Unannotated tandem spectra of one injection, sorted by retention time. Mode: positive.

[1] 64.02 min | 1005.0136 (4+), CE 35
mass_to_charge: [1384.284, 1383.539, 1250.767, 1249.673, 1248.767, 1227.858, 1226.996, 1198.642, 1197.970, 1141.704, 1140.916, 1092.255, 1091.612, 1090.945, 1089.109, 1017.527, 941.308, 922.693, 918.070, 917.215, 907.974, 868.080, 867.232, 866.289, 810.396, 781.134, 749.051, 731.535]
height: [10, 26, 8, 20, 10, 65, 37, 22, 15, 76, 43, 20, 92, 72, 8, 10, 12, 44, 14, 100, 9, 17, 54, 8, 12, 33, 8, 9]

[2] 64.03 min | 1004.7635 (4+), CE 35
mass_to_charge: [1383.913, 1383.250, 1275.700, 1249.326, 1231.503, 1227.704, 1226.991, 1198.589, 1197.763, 1142.077, 1141.287, 1091.876, 1090.951, 1035.382, 1017.976, 1016.837, 990.617, 982.094, 973.492, 922.934, 922.269, 917.401, 916.705, 871.306, 867.285, 811.077, 810.024, 730.654]
height: [9, 7, 7, 17, 9, 34, 48, 20, 14, 19, 76, 58, 100, 6, 7, 12, 6, 11, 6, 18, 20, 56, 46, 6, 36, 7, 31, 9]

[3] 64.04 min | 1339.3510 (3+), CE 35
mass_to_charge: [1707.796, 1707.064, 1634.491, 1633.711, 1632.770, 1540.103, 1491.022, 1490.048, 1434.070, 1433.017, 1383.816, 1382.772, 1249.519, 1248.657, 1231.601, 1230.740, 1227.723, 1227.019, 1149.529, 1139.087, 1138.347, 1131.481, 1091.784, 1035.385, 1034.497, 1017.518, 749.407, 713.419]
height: [7, 6, 18, 100, 37, 5, 58, 43, 23, 29, 84, 30, 9, 6, 8, 5, 8, 9, 4, 4, 5, 5, 4, 8, 4, 6, 5, 5]

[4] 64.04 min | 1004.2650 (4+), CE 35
mass_to_charge: [1405.903, 1383.237, 1276.837, 1247.392, 1227.753, 1227.133, 1215.891, 1141.141, 1140.478, 1138.201, 1120.630, 1091.822, 1091.085, 1090.351, 991.892, 985.743, 936.957, 922.203, 916.830, 866.479, 859.117, 818.984, 813.323, 804.944, 780.759, 703.699, 518.828, 432.996]
height: [8, 22, 11, 9, 11, 13, 6, 20, 27, 11, 8, 17, 12, 100, 8, 19, 10, 36, 41, 36, 10, 6, 6, 8, 14, 7, 7, 7]

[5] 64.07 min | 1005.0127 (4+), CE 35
mass_to_charge: [1490.769, 1384.408, 1383.626, 1249.516, 1227.746, 1227.117, 1198.855, 1198.110, 1142.062, 1141.199, 1138.977, 1092.208, 1091.285, 1089.602, 986.713, 922.926, 922.118, 918.713, 917.563, 916.833, 867.494, 866.797, 810.349, 781.740, 780.604, 749.083, 731.548, 625.136]
height: [5, 10, 22, 12, 40, 32, 14, 11, 37, 70, 6, 33, 100, 7, 7, 31, 11, 6, 73, 34, 35, 9, 14, 27, 8, 5, 6, 8]

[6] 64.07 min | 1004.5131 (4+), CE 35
mass_to_charge: [1619.593, 1409.596, 1247.673, 1231.679, 1227.345, 1226.623, 1197.852, 1141.446, 1140.658, 1093.398, 1091.664, 1090.886, 1090.160, 1016.993, 959.441, 956.079, 932.066, 923.088, 921.908, 917.338, 916.396, 866.698, 810.289, 809.589, 772.891, 625.673, 624.415, 500.552]
height: [9, 6, 6, 9, 15, 37, 18, 12, 42, 6, 50, 100, 33, 21, 7, 10, 7, 17, 15, 68, 60, 30, 21, 12, 6, 6, 7, 6]

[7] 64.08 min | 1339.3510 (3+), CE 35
mass_to_charge: [1765.599, 1707.714, 1634.734, 1633.918, 1633.245, 1632.400, 1584.551, 1540.188, 1490.975, 1490.134, 1489.245, 1434.366, 1433.594, 1384.020, 1383.084, 1382.401, 1249.501, 1248.619, 1232.482, 1231.407, 1227.417, 1226.661, 1138.770, 1091.045, 1035.500, 1017.433, 999.428, 731.314]
height: [6, 9, 23, 84, 100, 11, 8, 6, 84, 65, 7, 8, 51, 98, 45, 9, 12, 8, 5, 11, 19, 5, 8, 8, 11, 10, 5, 5]

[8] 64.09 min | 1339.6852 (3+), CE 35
mass_to_charge: [1708.614, 1707.790, 1635.212, 1634.149, 1633.247, 1620.364, 1585.153, 1541.081, 1540.207, 1490.946, 1489.843, 1433.953, 1433.083, 1383.856, 1382.665, 1250.584, 1249.567, 1231.512, 1228.000, 1227.197, 1149.584, 1138.909, 1131.553, 1091.775, 1035.381, 1034.437, 1018.311, 1017.462]
height: [4, 8, 8, 94, 44, 8, 4, 5, 4, 100, 16, 35, 14, 99, 4, 5, 7, 5, 10, 14, 6, 7, 4, 6, 11, 5, 4, 8]

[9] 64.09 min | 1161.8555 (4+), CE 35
mass_to_charge: [1627.656, 1542.625, 1485.569, 1436.371, 1435.581, 1434.554, 1385.527, 1384.577, 1351.297, 1350.016, 1349.090, 1316.330, 974.094, 973.201, 972.410, 949.470, 937.549, 936.818, 923.818, 916.596, 887.504, 886.710, 873.502, 837.195, 836.271, 828.245, 779.783, 695.269]
height: [8, 15, 33, 16, 41, 17, 30, 13, 5, 52, 100, 5, 8, 41, 13, 5, 17, 19, 6, 11, 18, 29, 6, 22, 9, 5, 10, 6]

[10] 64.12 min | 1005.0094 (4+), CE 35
mass_to_charge: [1384.469, 1383.588, 1277.558, 1250.677, 1249.398, 1231.605, 1228.322, 1227.354, 1198.941, 1198.201, 1142.789, 1141.700, 1141.006, 1092.790, 1091.602, 1090.573, 1017.780, 968.587, 922.906, 918.323, 917.407, 916.440, 908.266, 867.372, 851.807, 810.495, 809.581, 781.157]
height: [9, 14, 5, 6, 8, 5, 13, 53, 7, 14, 4, 57, 21, 5, 100, 12, 8, 4, 40, 4, 51, 9, 8, 24, 5, 6, 7, 18]

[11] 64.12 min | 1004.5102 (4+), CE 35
mass_to_charge: [1418.953, 1382.879, 1248.683, 1228.899, 1227.989, 1227.042, 1199.075, 1197.770, 1140.916, 1091.831, 1090.918, 1090.012, 1017.572, 1008.350, 940.488, 933.968, 924.275, 922.481, 919.978, 917.784, 916.724, 903.633, 866.956, 852.287, 809.552, 781.395, 780.640, 730.996]
height: [9, 20, 40, 14, 8, 76, 8, 38, 17, 28, 100, 35, 11, 11, 7, 7, 13, 48, 7, 8, 79, 12, 29, 7, 24, 19, 19, 9]

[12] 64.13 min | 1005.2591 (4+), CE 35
mass_to_charge: [1383.869, 1250.334, 1249.577, 1248.602, 1228.322, 1227.498, 1198.801, 1141.834, 1140.873, 1092.272, 1091.468, 1035.576, 1017.550, 992.090, 956.653, 922.965, 918.050, 917.257, 868.247, 867.298, 810.191, 801.951, 782.166, 781.325, 749.175, 731.280, 625.408, 624.802]
height: [25, 7, 11, 7, 24, 59, 25, 81, 20, 30, 100, 7, 14, 6, 5, 37, 30, 79, 7, 36, 10, 5, 8, 23, 8, 8, 10, 8]

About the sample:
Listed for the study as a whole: Petroselinum crispum, blank sample
MS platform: LTQ-FT (Thermo Fisher Scientific)
This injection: tissue: shoot; organism: Petroselinum crispum; cultivar: Paramount; treatment: cultivation shelf grown, 15N labeled
Data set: LC-MS analysis of parsley
